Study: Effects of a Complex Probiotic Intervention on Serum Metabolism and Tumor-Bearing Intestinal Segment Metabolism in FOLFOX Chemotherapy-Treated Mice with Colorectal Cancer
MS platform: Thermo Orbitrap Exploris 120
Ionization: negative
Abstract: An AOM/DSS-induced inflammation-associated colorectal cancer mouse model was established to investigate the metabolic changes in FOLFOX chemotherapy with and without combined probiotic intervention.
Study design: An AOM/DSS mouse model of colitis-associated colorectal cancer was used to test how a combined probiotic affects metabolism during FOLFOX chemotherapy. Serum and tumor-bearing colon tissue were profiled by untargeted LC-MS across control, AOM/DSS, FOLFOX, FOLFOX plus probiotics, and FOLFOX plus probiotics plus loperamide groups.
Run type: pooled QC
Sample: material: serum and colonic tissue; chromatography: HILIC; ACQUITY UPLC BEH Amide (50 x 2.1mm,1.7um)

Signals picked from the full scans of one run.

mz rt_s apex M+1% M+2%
189.076 223 5.1e4 - -
309.067 223 5.1e4 - -
395.115 223 5.0e4 - -
371.041 223 4.5e4 - -
254.014 223 3.6e4 - -
429.026 223 2.9e4 - -
645.170 223 2.8e4 - -
563.166 223 2.7e4 - -
616.992 223 2.3e4 - -
231.036 224 2.5e4 - -
227.064 224 3.1e5 - -
215.032 224 1.3e5 - -
74.024 224 1.2e5 - -
566.169 224 1.0e5 - -
115.040 224 7.2e4 - -
562.124 224 6.5e4 - -
648.172 224 6.3e4 - -
487.177 224 6.2e4 - -
163.024 224 5.7e4 - -
283.028 224 5.7e4 - -
588.151 224 5.2e4 - -
202.071 224 5.2e4 - -
668.087 224 5.1e4 - -
356.993 224 5.1e4 - -
249.015 224 4.8e4 - -
217.028 224 4.7e4 - -
652.217 224 4.3e4 - -
485.051 224 3.9e4 - -
245.113 224 3.7e4 - -
292.015 224 2.5e4 - -
118.050 225 1.9e6 4 -
318.095 225 1.4e6 - -
89.024 225 1.4e6 3 -
171.006 225 1.4e6 - -
573.218 225 1.2e6 - -
402.163 225 9.8e5 13 -
256.095 225 8.8e5 - -
284.098 225 8.7e5 10 -
298.113 225 7.8e5 12 -
127.051 225 6.7e5 6 5
253.008 225 5.0e5 - -
398.119 225 4.8e5 11 -
182.022 225 4.4e5 - -
319.089 225 4.2e5 - -
101.024 225 4.2e5 - -
197.021 225 4.0e5 - -
286.101 225 4.0e5 9 -
135.029 225 3.0e5 - -
167.043 225 2.7e5 - -
195.050 225 2.2e5 - -
128.035 225 2.1e5 - -
192.988 225 1.9e5 - -
480.122 225 1.8e5 - -
123.902 225 1.8e5 - -
164.038 225 1.7e5 - -
154.062 225 1.4e5 - -
339.056 225 1.4e5 - -
146.059 225 1.3e5 - -
274.990 225 1.3e5 - -
399.004 225 1.2e5 - -
112.985 225 1.2e5 - -
133.014 225 1.2e5 - -
141.012 225 1.1e5 - -
484.166 225 1.1e5 - -
165.040 225 1.1e5 - -
344.101 225 9.8e4 - -
124.040 225 9.5e4 - -
173.092 225 8.8e4 - -
311.108 225 8.2e4 - -
506.149 225 7.9e4 - -
147.029 225 7.6e4 - -
338.097 225 7.6e4 - -
420.102 225 7.4e4 - -
236.104 225 7.1e4 - -
317.001 225 7.1e4 - -
375.152 225 6.8e4 - -
481.007 225 6.7e4 - -
129.019 225 6.7e4 - -
162.048 225 6.6e4 - -
109.040 225 6.2e4 - -
295.227 225 6.0e4 - -
279.024 225 6.0e4 - -
294.178 225 5.9e4 - -
87.008 225 5.8e4 - -
200.032 225 5.8e4 - -
218.139 225 5.8e4 - -
332.088 225 5.6e4 - -
267.232 225 5.0e4 - -
683.099 225 4.8e4 51 -
203.103 225 4.8e4 - -
85.029 225 4.7e4 - -
152.995 225 4.6e4 - -
504.083 225 4.4e4 - -
174.992 225 4.1e4 - -
71.014 225 4.0e4 - -
142.998 225 3.9e4 - -
75.008 225 3.9e4 - -
173.009 225 3.5e4 - -
125.024 225 3.4e4 - -
105.019 225 3.4e4 - -
220.178 225 3.4e4 - -
570.214 225 3.2e4 - -
502.103 225 3.1e4 - -
329.086 225 3.0e4 - -
209.045 225 2.6e4 - -
303.050 225 2.6e4 - -
424.144 225 2.6e4 - -
191.055 225 2.5e4 - -
111.000 225 2.4e4 - -
143.071 225 2.4e4 - -
235.121 225 2.4e4 - -
156.005 225 2.4e4 - -
378.240 225 2.3e4 - -
270.251 225 2.3e4 - -
272.085 226 9.0e5 10 -
73.029 226 8.4e5 - -
193.035 226 7.6e5 5 -
302.100 226 7.5e5 12 -
210.053 226 6.5e5 - -
131.046 226 5.3e5 4 -
99.008 226 4.1e5 - -
228.063 226 3.5e5 - -
131.034 226 3.5e5 - -
103.003 226 3.3e5 - -
299.096 226 2.8e5 - -
187.108 226 2.8e5 - -
122.047 226 2.3e5 - -
77.054 226 2.0e5 - -
285.070 226 1.3e5 - -
138.970 226 9.6e4 - -
120.038 226 8.8e4 - -
102.027 226 8.7e4 - -
168.077 226 8.5e4 - -
113.024 226 8.3e4 - -
241.216 226 8.1e4 18 -
94.980 226 8.1e4 - -
231.059 226 8.1e4 - -
388.148 226 8.0e4 - -
277.216 226 7.9e4 18 -
245.075 226 7.6e4 - -
224.068 226 7.3e4 - -
123.048 226 6.8e4 - -
113.035 226 6.7e4 - -
221.154 226 5.8e4 - -
98.024 226 5.5e4 - -
139.001 226 5.3e4 - -
241.043 226 5.0e4 - -
90.009 226 4.9e4 - -
269.211 226 4.8e4 - -
283.255 226 4.5e4 - -
114.019 226 4.0e4 - -
223.082 226 3.9e4 - -
413.104 226 3.4e4 - -
173.104 226 3.0e4 - -
170.045 226 2.7e4 - -
155.035 226 2.7e4 - -
322.112 226 2.6e4 - -
342.112 226 2.5e4 - -
146.024 226 2.5e4 - -
203.093 226 2.3e4 - -
329.248 226 2.3e4 - -
188.056 226 4.4e5 - -
189.012 226 4.3e5 5 -
201.996 226 2.8e5 - -
200.056 226 1.3e5 - -
319.026 226 7.4e4 - -
278.012 226 6.4e4 - -
206.021 226 5.9e4 - -
258.070 226 5.5e4 - -
586.085 226 5.1e4 - -
361.085 226 3.9e4 - -
186.038 226 3.6e4 - -
239.039 226 2.9e4 - -
257.938 226 2.8e4 - -
246.013 226 2.8e4 - -
121.032 227 6.8e5 - -
216.023 227 2.3e5 - -
221.004 227 4.1e4 - -
220.007 227 3.3e4 - -
311.074 228 3.1e4 - -
559.121 228 2.6e4 - -
555.076 228 2.3e4 - -
214.048 229 8.5e5 - -
142.051 229 7.4e4 - -
299.025 229 6.1e4 - -
425.122 229 5.6e4 23 -
296.051 229 4.8e4 - -
574.992 229 2.7e4 - -
240.035 229 2.5e4 - -
330.031 229 4.2e4 - -
146.973 229 2.7e4 - -
174.040 230 6.5e5 - -
404.104 230 1.6e5 14 -
131.082 230 1.1e5 7 -
342.139 230 3.8e4 - -
256.091 231 6.0e4 - -
401.129 231 5.1e4 - -
196.070 231 2.8e4 - -
174.088 232 3.4e5 8 -
147.029 232 9.8e4 - -
